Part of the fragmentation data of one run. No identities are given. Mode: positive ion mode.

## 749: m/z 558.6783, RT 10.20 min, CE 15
178.8497 9
182.1273 11
235.9923 10
237.1923 11
246.1974 12
261.8096 11
309.6685 15
315.7107 9
338.6567 14
342.8818 9
345.3397 9
376.0887 9
412.2359 11
429.7300 21
479.0774 9
527.0593 10
530.1902 14
558.6796 100

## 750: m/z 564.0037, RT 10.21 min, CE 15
135.0049 48
158.9652 47
158.9698 42
184.8860 46
226.9500 58
235.8135 39
292.8672 39
324.3564 48
332.0175 46
344.4178 40
408.9721 44
431.2977 43
457.3118 44
504.2478 49
544.0025 100
544.0438 52
544.3342 69
544.6700 62

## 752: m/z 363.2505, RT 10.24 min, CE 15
134.0712 61
149.0188 85
149.0230 100
170.0840 37
170.9430 63
200.8692 71
213.0076 88
218.1547 68
224.0284 39
230.0784 90
236.1178 73
254.1270 37
271.2384 51
278.1021 34
282.2732 56
286.2534 37
329.0912 93
332.2245 51

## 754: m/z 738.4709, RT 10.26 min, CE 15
107.8725 1
185.8688 1
268.3335 1
397.2102 1
398.3992 1
439.4121 1
501.4633 1
572.9305 1
582.3184 1
591.3173 1
622.1563 1
624.8390 1
633.8170 1
656.2021 1
711.1472 1
727.1898 1
736.4832 1
738.4723 100

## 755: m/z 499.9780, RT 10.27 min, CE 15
133.0870 16
141.0684 14
168.9834 20
174.1283 17
246.1073 17
250.9525 25
340.2319 14
379.3103 19
388.2805 15
389.9679 16
399.7442 14
438.8583 22
457.2805 14
468.0345 19
475.8372 14
483.4050 15
499.9727 86
499.9840 100

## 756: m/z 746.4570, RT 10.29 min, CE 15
175.1461 28
268.8500 32
326.8883 31
482.7377 27
496.6543 35
611.4686 25
658.6781 32
663.0660 27
680.9272 38
681.3285 25
682.4213 30
700.4933 37
705.2856 25
717.1122 35
717.9615 34
719.6824 28
744.4819 31
746.4578 100

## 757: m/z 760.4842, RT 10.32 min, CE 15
150.9740 32
158.9670 30
170.9444 31
216.8428 45
252.2260 60
268.8570 37
283.0473 100
284.8086 35
284.8214 52
336.8327 37
341.0181 33
352.3986 41
503.8561 32
628.7261 37
628.9019 42
650.4272 37
694.4434 57
727.4971 35

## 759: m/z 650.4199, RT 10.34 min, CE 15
106.9518 1
130.8337 1
137.9847 1
156.8254 1
242.9277 1
256.0255 1
272.8099 1
336.2630 1
378.7332 1
415.4450 1
456.8932 1
457.2789 1
493.9805 1
527.2777 1
609.1689 1
646.5379 1
647.2259 1
650.4196 100

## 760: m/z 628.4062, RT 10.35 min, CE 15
598.3317 1
628.4061 100

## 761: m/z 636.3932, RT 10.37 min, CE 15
129.0919 4
160.9012 3
226.9509 3
302.8481 3
304.8548 6
341.4096 5
376.7801 4
405.4246 7
419.2149 4
465.2308 3
501.3377 3
509.2471 3
567.0446 3
580.0117 7
606.3962 43
606.8992 4
611.6497 8
636.3914 100

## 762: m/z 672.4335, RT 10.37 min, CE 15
103.0396 25
202.8604 32
205.0262 20
221.8160 19
264.9303 31
299.2570 23
343.1322 18
354.1951 20
427.2834 25
505.2355 26
534.1200 22
606.4022 46
606.9093 25
631.3315 20
641.4161 18
656.9627 18
659.8929 21
672.4283 100

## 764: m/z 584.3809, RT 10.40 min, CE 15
106.9516 1
158.9711 1
177.9901 1
199.9184 1
206.0776 1
269.0373 1
272.8805 1
275.7484 1
290.2316 1
357.1888 1
397.8627 1
403.1023 1
403.2815 1
451.7924 1
535.1355 1
543.2657 1
552.0019 1
584.3801 100

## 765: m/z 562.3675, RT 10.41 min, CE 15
344.2158 1
512.4118 1
525.1723 1
527.4049 1
540.4075 1
556.2350 1
562.3673 100

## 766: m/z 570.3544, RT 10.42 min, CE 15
128.9544 30
144.9271 29
172.9807 25
200.8636 17
233.0562 22
253.8565 21
284.8196 32
285.0701 19
300.0744 17
315.1770 17
397.4637 39
477.7592 17
499.3677 19
525.3149 19
529.5184 18
540.3469 58
540.3602 22
570.3528 100

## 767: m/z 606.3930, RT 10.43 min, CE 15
112.8966 43
182.0842 63
195.0065 52
200.8631 100
227.1272 46
268.8494 48
336.8350 54
355.0680 55
363.0562 60
464.4409 48
469.0780 71
475.3419 43
524.7366 48
540.3664 65
563.1932 91
567.3980 43
578.3453 57
606.3994 88

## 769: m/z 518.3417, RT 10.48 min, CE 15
158.9685 14
286.1337 10
312.8776 11
315.1547 17
316.9602 10
317.9370 11
329.2792 14
344.1367 25
385.1747 13
429.3767 17
437.3418 14
446.3965 15
447.3990 16
452.2941 16
472.7720 15
474.3065 12
514.2605 14
518.3424 100

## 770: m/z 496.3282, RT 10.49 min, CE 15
103.0402 5
107.0991 3
131.0326 5
158.9595 4
164.9247 3
216.8376 4
220.9884 4
226.9489 4
245.1296 3
261.8156 3
366.3471 3
371.0452 5
425.3264 3
427.2148 7
440.4276 6
441.2535 4
449.3257 7
496.3274 100

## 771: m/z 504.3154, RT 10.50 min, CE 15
166.0859 75
166.9546 42
182.8954 37
184.8825 32
186.9110 33
226.9035 42
254.8983 100
300.7833 33
313.2328 37
327.9639 30
349.1763 67
366.3387 32
371.1622 67
402.9790 37
437.3211 39
471.8483 32
474.3058 40
479.2890 37

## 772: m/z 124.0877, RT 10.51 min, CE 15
123.0912 62
124.0866 100
124.0918 79
124.1105 23

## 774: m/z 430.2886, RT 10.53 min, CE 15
110.9547 70
111.0719 44
128.0477 80
128.9002 54
129.0128 45
158.9646 100
190.2139 46
237.0956 56
292.2848 77
294.7899 96
311.3006 50
348.9620 62
385.3303 60
397.2482 98
399.4876 92
418.4290 69
419.9443 46
420.1615 54

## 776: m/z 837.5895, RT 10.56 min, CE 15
213.0103 73
214.9333 47
244.1350 72
258.0347 66
326.9870 44
348.3698 56
351.2372 57
412.3699 77
475.1593 43
482.9420 43
525.3872 44
566.8914 52
577.0814 46
655.0856 50
682.7322 54
683.2464 43
837.5845 86
837.6019 100

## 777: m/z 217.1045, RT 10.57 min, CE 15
109.0109 33
129.0637 23
137.0454 21
143.0724 25
145.0071 23
146.0724 100
149.0607 18
149.1199 25
158.1005 31
162.1267 18
171.1002 27
175.0333 18
177.0813 33

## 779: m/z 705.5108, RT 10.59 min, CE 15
162.1919 2
245.2324 2
354.3060 1
373.3903 2
383.4190 2
391.8222 1
415.8923 1
460.1432 2
477.9648 1
480.9803 2
511.6687 2
532.0054 2
574.2601 2
574.3869 2
574.7599 2
608.5094 3
676.5209 2
705.5082 100

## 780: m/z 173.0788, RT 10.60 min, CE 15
117.0548 31
118.0634 63
133.0780 56
134.0712 78
134.0999 47
136.1004 40
143.0762 45
143.0834 75
144.0811 100
145.0860 27
159.1032 58
160.1012 71
173.0770 25

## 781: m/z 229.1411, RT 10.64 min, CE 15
102.9546 50
132.0757 36
132.0827 28
133.0894 67
148.0877 100
149.0820 35
153.1510 72
157.0814 33
158.0999 52
159.1007 30
159.1062 51
172.0878 89
174.1268 80
185.0832 37
186.1248 36
189.1136 35
213.1088 35

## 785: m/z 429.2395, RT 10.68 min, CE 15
158.9633 63
184.1005 34
225.0896 74
226.9566 36
229.0675 66
229.0793 47
241.8940 51
248.1971 29
264.3216 47
274.2405 32
283.7063 32
311.2880 55
311.2994 100
312.2998 33
313.8087 47
320.9719 39
335.3427 30
375.3219 34

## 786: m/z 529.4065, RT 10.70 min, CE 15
106.9510 9
122.9235 21
126.9764 8
149.9317 20
182.0169 9
200.8649 16
239.1679 9
242.9241 9
284.8191 9
301.2149 17
313.1617 12
335.1714 10
393.3028 16
398.8352 13
485.3097 12
489.7736 12
517.0212 10
529.4094 100

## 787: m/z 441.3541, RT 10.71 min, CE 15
164.9277 10
176.9731 12
218.8652 13
221.9640 10
256.9081 10
287.1476 12
308.2420 12
315.3353 12
320.1529 14
333.7330 12
340.3555 10
346.9318 13
358.6553 10
375.0659 15
400.1763 22
401.9840 11
402.3481 12
441.3561 100

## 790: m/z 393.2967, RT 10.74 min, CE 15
162.0268 15
200.8637 26
201.0366 17
201.8623 14
217.1486 16
220.0992 16
224.7431 19
257.1094 34
282.1720 16
295.2967 21
314.3579 15
335.0882 14
373.7112 20
374.1288 14
378.2151 17
382.8026 19
384.3241 17
393.2981 100

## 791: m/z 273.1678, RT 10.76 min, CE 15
132.0737 8
144.0783 10
158.1447 9
174.1035 10
178.1606 9
181.1080 8
190.1038 22
191.1012 13
211.2446 8
214.1094 9
215.1011 8
226.1211 12
229.1852 12
233.1035 8
233.1644 6
240.1526 15
241.1010 11
273.1718 100

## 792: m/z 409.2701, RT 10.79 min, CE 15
112.9557 41
125.0706 73
152.0590 51
180.9045 43
200.1365 51
203.8015 38
232.1261 62
288.2337 43
343.1254 41
343.1380 38
344.1382 41
351.2233 38
370.1559 100
393.7488 76

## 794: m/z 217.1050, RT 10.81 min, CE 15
108.0455 56
120.0551 66
120.0787 52
124.1664 56
125.1186 33
127.9141 100
131.0725 45
133.1001 37
136.9843 59
142.0184 73
143.0753 71
148.1176 45
151.0793 54
180.8788 36
184.0183 38
195.1420 54
210.9970 38
214.9525 37

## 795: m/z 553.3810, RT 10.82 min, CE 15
128.0343 3
170.9458 3
216.8384 3
307.2082 2
334.0049 2
334.3325 3
342.2077 3
347.3023 2
352.1782 2
376.2607 2
413.4338 2
435.9481 3
442.7769 2
444.2657 3
447.6856 2
532.9989 2
551.7570 2
553.3822 100

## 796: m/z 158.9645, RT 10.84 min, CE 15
102.0365 100
115.0582 39
121.0764 48
142.0668 66
143.0765 34
144.0680 57
154.0217 68

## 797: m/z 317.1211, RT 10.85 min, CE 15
118.0656 20
137.1068 19
154.9697 39
156.1528 67
159.1050 31
173.1068 31
206.0967 47
211.1235 36
216.0871 25
233.1746 21
277.0606 29
285.1688 32
291.1874 32
292.1351 37
302.2475 40
317.1183 100

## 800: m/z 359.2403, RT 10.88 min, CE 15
123.0569 11
182.0397 6
184.8894 5
226.1235 10
232.7908 10
238.0795 7
257.7887 6
268.7281 5
283.0706 5
288.9764 10
301.1397 7
305.1039 6
318.2762 8
327.0188 6
327.1332 6
342.8164 5
359.2359 65
359.2428 100

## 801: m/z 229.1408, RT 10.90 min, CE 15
109.0770 61
142.0849 87
143.0730 100
147.8569 74
148.0881 85
174.1294 54
182.9772 82
187.1230 67
202.0948 38
212.2363 74

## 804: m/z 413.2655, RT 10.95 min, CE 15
144.9245 25
161.0826 19
184.8880 20
201.0527 24
259.1205 23
274.8764 19
301.1316 17
301.1417 39
325.2135 17
325.7197 19
347.1514 17
352.9129 31
355.1491 21
371.1655 34
371.1799 22
373.2445 28
413.2639 100

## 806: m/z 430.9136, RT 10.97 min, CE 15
158.9662 48
176.9905 14
183.0782 9
184.0880 10
184.8898 11
214.1385 15
226.9495 14
311.2697 22
311.2961 100
311.3498 9
312.2983 16
328.2569 12
332.2523 10
364.1106 11
366.0180 9
370.0860 12
385.1406 12
415.1505 9

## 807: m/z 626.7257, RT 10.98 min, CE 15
140.9869 80
160.9041 67
184.8865 100
216.8394 55
217.8385 49
222.9972 65
237.0905 51
288.1525 57
311.2888 47
324.0026 47
354.8361 49
355.0760 49
379.9813 57
411.8230 53
426.3373 90
565.2618 84
583.0342 100
594.8887 51

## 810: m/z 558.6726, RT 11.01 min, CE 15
165.0230 46
177.1127 40
177.1699 65
200.8620 100
214.9705 53
247.0532 42
250.8394 42
323.1803 46
330.8258 42
351.2643 98
354.8967 46
357.1571 40
365.3377 42
379.0106 58
402.1506 49
510.3903 63
517.4299 46
523.3171 49

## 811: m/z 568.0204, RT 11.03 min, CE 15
117.0918 60
184.8870 84
226.9529 69
227.9551 94
282.9302 100
298.0221 51
311.0297 51
341.9266 57
349.8281 96
362.9353 43
373.9388 86
384.7806 45
415.7628 80
428.2128 61
436.8551 43
490.0557 51
512.1188 47
535.3577 65

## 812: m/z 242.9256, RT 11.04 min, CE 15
121.0728 58
124.0066 60
124.0871 53
132.0798 79
143.0728 74
145.0750 58
146.0934 100
148.0905 40
161.1099 74
162.0921 44
163.0968 44
172.0993 49
177.1013 72
187.1251 70
198.1277 63
200.1013 35
203.1282 49
214.1189 42

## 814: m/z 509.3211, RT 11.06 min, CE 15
105.9696 7
111.8703 7
144.9448 8
151.8164 8
170.9082 6
271.7099 7
306.3038 8
358.0181 7
364.3566 7
367.7217 8
410.0141 7
412.6768 12
441.2992 7
470.3092 7
476.4464 7
483.2221 10
498.6694 8
509.3229 100

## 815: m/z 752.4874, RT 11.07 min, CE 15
123.9410 1
160.0385 1
174.9415 1
213.1486 1
240.9526 1
296.3041 1
335.1259 1
493.1895 1
538.6005 1
544.1653 1
557.0295 1
633.6095 1
648.1411 1
679.5916 1
709.9701 1
715.3555 1
718.6967 1
752.4871 100

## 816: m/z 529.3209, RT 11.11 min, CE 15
122.9214 38
122.9267 100
158.9665 61
184.8893 38
193.0428 31
216.8376 26
238.8834 29
259.0203 60
286.1800 27
287.1421 24
294.0708 27
313.0923 31
327.0572 80
329.8493 36
394.7850 41
406.3084 27

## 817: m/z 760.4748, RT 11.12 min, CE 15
191.0053 96
216.9209 69
281.0577 41
318.9905 52
345.8457 74
416.7244 45
576.4409 79
577.5181 50
585.3693 53
599.7321 41
653.7093 50
694.4299 96
694.9408 69
695.9474 53
717.9533 43
718.4523 55
730.4734 58
760.4843 100

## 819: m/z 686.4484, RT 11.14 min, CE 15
171.0516 1
225.1928 1
283.9808 1
295.8266 1
313.2604 1
316.7554 1
335.3512 1
440.1250 1
462.2339 1
487.3018 1
499.2652 1
504.9318 1
524.1457 1
532.6712 1
554.2074 1
587.8802 1
619.7358 1
686.4473 100

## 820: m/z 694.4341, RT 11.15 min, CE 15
277.1334 2
305.8424 4
311.2900 3
311.2986 2
401.1486 4
532.7669 3
546.5519 2
651.3772 4
657.9951 3
659.6903 2
664.4252 7
664.4401 5
664.9371 2
665.8437 2
670.2609 2
671.4405 2
689.4231 3
694.4363 100

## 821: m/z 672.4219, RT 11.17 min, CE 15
122.0585 2
196.9629 2
210.9289 2
264.9331 2
365.7696 2
454.4394 2
454.9406 2
538.4776 2
605.7614 2
618.5146 3
619.0144 2
623.4257 2
631.2709 4
642.4186 13
642.9242 2
643.4430 2
663.1066 3
672.4219 100

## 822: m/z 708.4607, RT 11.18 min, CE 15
158.9669 57
160.9044 37
176.9964 35
245.0784 26
354.9896 30
428.8772 26
487.4516 31
496.2749 29
515.7833 27
536.1047 29
607.3873 34
620.4127 28
632.0972 30
642.4211 100
642.9214 80
643.9199 36
664.9378 50
708.4554 69

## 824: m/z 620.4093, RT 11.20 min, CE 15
122.9271 1
142.0032 1
154.0205 1
162.9129 1
170.0298 1
239.7966 1
390.9667 1
403.6510 1
432.2149 1
467.6503 1
492.4729 1
503.2857 1
520.0958 1
571.3387 1
587.9548 1
614.3634 1
615.9750 1
620.4089 100

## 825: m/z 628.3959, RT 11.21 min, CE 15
182.0455 2
226.9536 3
309.2923 3
340.8507 2
364.0286 1
403.1858 2
404.8418 2
420.9465 2
481.1777 1
510.3120 2
514.1168 2
516.2495 2
540.3101 2
555.5554 2
563.0706 2
583.4539 2
598.3895 2
628.3956 100

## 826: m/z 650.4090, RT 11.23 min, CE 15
106.9514 40
119.8503 27
147.0145 40
158.9697 24
159.0417 33
174.9380 35
190.0501 32
242.9254 62
268.2974 30
279.7336 38
280.9632 38
353.4058 27
405.1939 38
445.8925 30
582.9722 28
620.4022 100
625.2455 30
650.4041 66

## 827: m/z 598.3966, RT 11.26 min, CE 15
122.9260 2
123.9434 3
124.9251 4
191.1395 2
242.9277 3
306.8665 2
337.0422 2
394.8087 2
418.9506 2
480.8272 3
507.3529 3
509.2574 2
511.3510 2
551.3032 2
563.3517 3
575.3456 2
596.3768 2
598.3989 100

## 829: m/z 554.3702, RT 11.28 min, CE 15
232.0663 1
283.8508 2
338.0470 1
342.9065 2
353.7736 1
401.9760 1
434.2267 1
441.1955 1
447.0900 1
447.4039 1
457.8115 1
479.8843 1
484.0852 1
485.4377 1
510.5847 1
517.9001 1
524.2360 1
554.3725 100

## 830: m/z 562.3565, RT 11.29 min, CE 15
133.0864 5
143.0049 5
152.0886 6
162.9074 4
190.9123 7
254.9007 6
292.7672 5
325.7077 5
356.1633 8
357.1484 5
414.1592 5
429.3346 6
472.1665 7
532.3604 18
537.2935 5
547.5114 6
557.1378 5
562.3581 100

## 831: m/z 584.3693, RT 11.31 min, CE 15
126.0643 31
158.9656 30
158.9697 26
168.9459 31
169.8566 100
176.0263 27
176.9343 25
298.1390 25
335.0589 27
351.9175 43
383.1279 27
422.0746 45
496.4124 45
506.3121 33
542.9499 27
554.3692 47
576.0095 27
584.3679 41

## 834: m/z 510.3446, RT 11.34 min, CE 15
112.8963 3
190.7725 3
213.1799 3
253.8451 3
270.9294 4
300.8538 4
313.6718 3
323.0980 3
348.1225 3
351.8736 3
385.7083 4
407.4053 4
416.7137 3
438.2311 4
459.3824 3
461.4139 3
507.9622 3
510.3434 100

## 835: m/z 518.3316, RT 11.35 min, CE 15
106.9533 100
124.9642 60
140.1006 51
185.9538 44
193.9640 53
205.1861 65
228.2239 91
250.9503 56
287.8546 58
325.3156 42
378.8575 58
386.1685 51
421.8198 56
429.4388 42
438.9752 42
447.3956 65
448.5258 44
490.7731 79

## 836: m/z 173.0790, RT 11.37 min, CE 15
130.0649 45
131.0652 100
132.0840 98
133.0854 26
144.0786 35
145.0878 27
146.0929 23
155.0618 38
156.0819 30
159.0915 44
159.1015 69
170.0697 27
171.1221 23

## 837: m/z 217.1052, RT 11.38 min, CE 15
106.0647 40
115.0552 30
117.0728 52
120.0810 39
132.0565 40
135.0618 30
144.1022 66
148.1149 54
149.0827 32
162.0970 30
175.1105 46
176.1107 40
202.1093 28
217.1059 100

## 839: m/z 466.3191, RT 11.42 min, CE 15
124.9234 47
125.0413 45
128.9583 40
132.9861 100
172.0724 76
209.0925 62
218.9623 69
245.1118 48
317.1072 62
383.1314 71
385.1794 69
399.1709 55

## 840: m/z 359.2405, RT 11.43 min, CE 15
160.0748 5
202.1228 2
236.9100 2
239.2186 5
264.2056 2
281.1793 4
300.2049 2
308.7575 6
317.1387 2
319.1244 3
359.2361 44
359.2431 100

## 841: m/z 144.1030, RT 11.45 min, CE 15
100.1126 16
128.0668 23
133.0497 33
144.1040 100

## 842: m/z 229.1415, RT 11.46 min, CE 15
107.0595 100
108.0353 26
120.0810 29
133.0591 54
134.0948 37
147.0906 52
148.1149 59
150.0790 42
154.0658 72
159.1067 34
160.0975 56
170.0469 46
170.0583 27
174.1272 100
176.1091 90
188.1429 34
213.0935 52
229.1429 67

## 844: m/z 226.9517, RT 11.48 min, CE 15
105.8869 59
117.8849 48
118.0629 35
123.8918 33
124.0433 55
124.0478 42
127.1508 32
151.0875 36
158.0730 33
160.1016 33
162.0399 38
165.8299 33
171.9446 62
174.1006 41
182.2186 55
189.1154 100
206.9680 43
208.2449 57

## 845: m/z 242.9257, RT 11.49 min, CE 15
120.0456 36
124.0869 100
130.0636 46
145.0653 26
156.0909 57
159.9035 25
165.1968 38
185.0646 33
185.8815 31
189.0155 31
203.1319 26
210.0783 23
225.1043 44
225.9976 25
226.1350 38
229.1814 31

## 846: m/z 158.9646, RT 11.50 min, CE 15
122.0854 52
135.9118 78
143.0755 100

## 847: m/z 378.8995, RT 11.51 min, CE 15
123.0821 91
175.9555 37
184.8906 81
196.9941 35
241.1005 35
257.9732 42
258.0142 100
261.0036 74
269.0420 35
272.0126 35
272.0845 49
306.1752 35
321.1689 72
324.9762 60
338.2695 49

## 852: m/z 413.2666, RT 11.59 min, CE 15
144.0791 39
154.0862 39
195.0913 29
229.0992 55
230.8191 37
240.1474 31
244.8920 31
255.2238 37
268.1411 100
284.1869 59
294.2446 45
301.1399 39
301.1853 41
353.0728 35
357.1956 61
372.1660 73
377.3230 37
413.2716 29

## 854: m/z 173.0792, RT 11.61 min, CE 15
103.0827 50
105.0696 55
112.0577 45
113.0082 47
114.1354 50
117.0586 39
119.0584 56
120.0697 100
129.9349 89
137.0953 61
142.0552 42
147.1050 53
151.9209 44
159.0721 48
159.0900 53
161.0963 39
162.0798 42
171.0824 39

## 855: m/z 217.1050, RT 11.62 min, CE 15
120.0818 37
122.0985 47
132.0798 51
134.0729 43
134.0871 53
134.1716 43
135.0617 100
136.0727 51
143.0732 82
144.0798 37
149.0839 80
166.9668 43
169.0650 63
188.0849 43
189.1280 41
196.9576 41
202.1610 39
217.1077 100

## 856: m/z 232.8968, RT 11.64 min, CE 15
109.0771 32
114.0946 75
118.0656 43
132.0803 37
134.0973 86
135.0898 32
135.0962 42
144.0811 100
146.0804 53
146.0951 43
148.0861 88
157.0801 46
162.1159 45
189.0708 55
190.1100 92
191.1136 39
201.0495 37
208.1446 57

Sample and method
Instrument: Waters SYNAPT G2-S
